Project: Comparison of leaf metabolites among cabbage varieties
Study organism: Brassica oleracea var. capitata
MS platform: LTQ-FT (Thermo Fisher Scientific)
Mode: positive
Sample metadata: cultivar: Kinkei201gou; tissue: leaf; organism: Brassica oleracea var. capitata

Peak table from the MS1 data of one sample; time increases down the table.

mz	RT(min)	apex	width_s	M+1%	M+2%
306.097	22.94	9.3e5	13	2	-
628.213	22.94	9.3e5	9	30	4
611.187	22.94	3.9e5	9	47	7
323.121	22.94	2.2e5	13	15	12
914.371	22.94	1.9e5	13	44	14
306.094	22.96	1.8e5	13	20	-
323.117	22.96	1.7e5	11	14	-
307.100	22.96	1.4e5	13	-	-
306.091	22.96	1.3e5	13	18	-
306.100	22.96	8.7e4	13	17	-
411.139	22.96	5.3e4	11	-	-
377.041	23.02	8.6e4	35	-	-
236.184	23.05	6.9e4	14	-	-
320.112	23.10	9.0e4	17	-	-
355.150	23.10	5.5e4	13	23	-
494.116	23.13	1.3e5	8	-	-
531.170	23.30	1.8e6	9	25	3
772.266	23.30	6.6e5	12	36	9
235.180	23.30	3.4e5	33	22	-
772.227	23.30	1.0e5	12	35	-
1061.335	23.30	9.5e4	7	43	-
772.250	23.30	9.2e4	12	43	11
391.045	23.30	7.9e4	9	-	-
1285.404	23.30	6.7e4	7	58	-
353.134	23.41	1.1e5	11	-	-
336.108	23.41	1.0e5	11	-	-
469.353	23.45	5.3e4	89	-	-
742.255	23.63	3.7e5	10	36	7
501.160	23.66	6.8e5	8	22	2
235.180	23.66	3.4e5	18	21	-
379.038	23.69	7.4e4	84	-	-
723.213	23.75	7.5e4	10	-	-
531.170	24.08	9.9e4	9	18	-
772.266	24.08	5.4e4	9	40	-
457.206	24.21	1.0e5	11	-	-
236.184	24.30	8.0e4	31	-	-
236.184	24.40	6.6e4	8	-	-
501.093	24.51	2.3e5	10	-	-
498.169	24.51	6.8e4	9	-	-
457.290	24.51	5.9e4	10	-	-
469.353	24.63	6.0e4	164	-	-
498.169	24.78	6.9e4	9	-	-
235.180	24.88	3.5e5	58	-	-
608.136	24.88	6.6e4	9	20	-
380.032	25.10	1.5e5	136	20	16
235.180	25.18	3.4e5	19	-	-
737.244	25.18	9.0e4	9	33	-
737.213	25.18	6.5e4	13	41	-
737.228	25.21	1.2e6	9	42	10
978.323	25.21	2.5e5	13	57	20
737.194	25.21	1.8e5	9	40	-
235.180	25.39	3.4e5	13	-	-
236.184	25.49	8.2e4	80	-	-
707.218	25.53	7.1e5	11	34	7
948.313	25.53	2.2e5	11	48	17
707.186	25.53	1.0e5	9	29	-
737.228	25.61	1.0e5	17	45	-
235.180	25.83	3.6e5	9	-	-
707.218	25.90	1.2e5	10	30	-
540.946	25.90	5.3e4	64	-	-
533.065	25.99	1.0e5	9	19	-
235.180	26.39	3.7e5	15	-	-
737.228	26.67	1.0e5	9	37	-
236.184	26.67	7.6e4	15	-	-
376.029	26.81	7.7e4	254	-	-
235.180	26.85	3.6e5	28	-	-
235.180	27.13	3.5e5	20	22	-
810.917	27.21	2.1e5	1807	-	-
469.353	27.28	5.4e4	47	-	-
235.180	27.42	3.8e5	25	-	-
236.184	27.59	8.0e4	49	-	-
236.184	27.98	7.4e4	29	-	-
235.180	28.20	3.9e5	45	-	-
469.353	28.49	6.1e4	105	-	-
376.029	28.74	8.6e4	279	-	-
236.184	28.77	8.3e4	42	-	-
236.184	28.84	7.2e4	13	-	-
376.034	28.87	1.2e5	1812	-	-
236.184	29.35	8.7e4	28	-	-
236.184	29.66	8.2e4	27	-	-
236.184	29.93	8.2e4	22	-	-
540.946	30.15	7.1e4	258	-	-
469.353	30.15	6.3e4	75	-	-
235.180	30.29	3.7e5	27	25	-
609.269	30.29	5.5e4	676	-	-
811.418	30.46	9.9e4	1502	-	-
235.180	30.51	3.8e5	13	-	-
609.256	30.72	8.3e4	1242	-	-
469.353	30.72	6.3e4	13	-	-
236.184	30.75	9.2e4	40	-	-
810.415	31.24	2.4e5	1727	-	-
380.032	31.24	1.7e5	559	-	-
236.184	31.24	8.7e4	34	-	-
610.283	31.30	1.9e5	1929	-	-
469.353	31.33	6.9e4	70	-	-
236.184	31.40	7.9e4	10	-	-
235.180	31.63	3.8e5	16	-	-
235.180	31.86	3.8e5	17	-	-
235.180	32.15	3.9e5	18	18	-
236.184	32.25	1.0e5	51	-	-
236.184	32.32	7.4e4	12	-	-
235.176	32.38	7.0e4	8	-	-
235.180	32.54	3.9e5	14	-	-
236.184	32.64	8.8e4	49	-	-
235.180	32.84	4.1e5	22	-	-
379.038	32.94	7.9e4	506	19	41
235.180	33.14	3.9e5	10	-	-
469.353	33.17	8.0e4	77	42	-
236.184	33.30	9.4e4	30	-	-
469.353	33.51	8.5e4	148	41	-
235.181	33.57	3.8e5	8	-	-
236.184	33.77	9.1e4	12	-	-
316.284	33.84	1.5e5	8	-	-
235.180	33.97	4.1e5	52	-	-
235.180	34.17	4.0e5	10	-	-
1118.721	34.23	2.4e5	717	-	-
235.180	34.40	4.2e5	14	-	-
235.180	34.50	4.1e5	12	-	-
236.184	34.70	9.5e4	72	-	-
235.180	34.94	4.2e5	26	-	-
318.300	35.07	1.6e5	8	20	-
380.032	35.10	1.7e5	36	19	-
380.032	35.40	1.7e5	24	-	-
379.038	35.44	8.8e4	185	23	-
235.180	35.50	4.4e5	14	22	-
378.035	35.60	5.6e5	1132	-	-
235.180	35.84	4.1e5	21	22	2
726.359	35.90	1.4e5	232	39	10
694.401	35.94	2.4e5	13	36	8
677.374	35.94	2.0e5	13	34	-
1119.725	36.01	1.6e5	715	-	-
469.353	36.11	7.9e4	106	40	-
380.032	36.15	1.7e5	14	-	-
235.180	36.21	4.5e5	16	23	-
378.035	36.24	5.9e5	23	14	30
609.280	36.28	6.7e5	1587	-	-
377.041	36.28	1.1e5	787	-	-
235.180	36.31	4.4e5	40	-	-
266.233	36.31	8.2e4	10	-	-
387.180	36.41	2.0e5	8	28	-
404.207	36.44	2.7e5	13	-	-
266.232	36.44	1.6e5	23	14	-
790.380	36.44	9.8e4	9	46	-
504.259	36.44	7.6e4	16	38	-
995.453	36.44	7.4e4	11	56	-
376.042	36.44	5.6e4	134	-	-
380.032	36.47	1.7e5	14	-	-
762.211	36.47	8.4e4	13	29	75
249.206	36.47	5.4e4	20	-	-
504.316	36.56	7.8e4	8	30	-
639.258	36.56	5.3e4	8	-	-
253.077	36.64	6.4e4	13	-	-
253.086	36.67	5.0e6	13	17	1
253.084	36.67	1.3e6	13	13	5
253.081	36.67	8.9e5	13	18	-
505.164	36.67	7.9e5	10	40	4
254.085	36.67	1.2e5	13	-	-
726.360	36.69	1.4e5	232	42	-
505.157	36.69	6.4e4	12	-	-
378.035	36.92	5.6e5	12	-	-
518.324	36.92	1.4e5	10	21	-
380.032	36.95	1.8e5	33	21	-
235.180	36.98	4.5e5	15	20	-
236.184	37.14	1.0e5	51	-	-
376.043	37.14	5.7e4	24	-	-
378.035	37.17	5.8e5	16	-	-
476.277	37.17	8.3e4	12	50	-
235.180	37.24	4.6e5	8	-	-
378.035	37.27	6.0e5	22	-	-
235.180	37.41	4.2e5	8	-	-
518.324	37.54	2.8e5	12	-	-
235.180	37.57	4.5e5	14	-	-
379.038	37.64	8.7e4	148	-	-
236.184	37.71	9.5e4	39	-	-
380.032	37.78	1.8e5	35	19	15
469.353	37.78	6.5e4	27	-	-
378.035	37.81	5.8e5	41	-	-
235.180	37.81	4.5e5	23	-	-
540.946	37.95	8.5e4	635	-	-
236.184	38.16	1.1e5	23	-	-
469.353	38.16	6.8e4	41	-	-
380.032	38.33	1.8e5	10	20	14
236.184	38.37	1.0e5	29	-	-
380.032	38.47	1.8e5	8	-	-
338.341	38.50	5.5e4	24	-	-
378.035	38.64	6.5e5	39	-	-
380.032	38.64	1.9e5	17	18	-
376.042	38.64	6.0e4	130	-	-
235.180	38.67	4.8e5	39	-	-
377.041	38.67	1.2e5	154	6	-
540.612	38.67	1.1e5	725	-	-
235.180	38.81	4.8e5	19	21	-
469.353	38.88	6.2e4	21	-	-
235.180	39.12	4.7e5	23	-	-
236.184	39.23	1.1e5	25	-	-
520.339	39.26	6.6e4	11	-	-
469.353	39.43	6.8e4	31	-	-
724.491	39.43	6.3e4	412	-	-
235.180	39.63	4.8e5	16	23	-
380.032	39.63	1.8e5	44	20	-
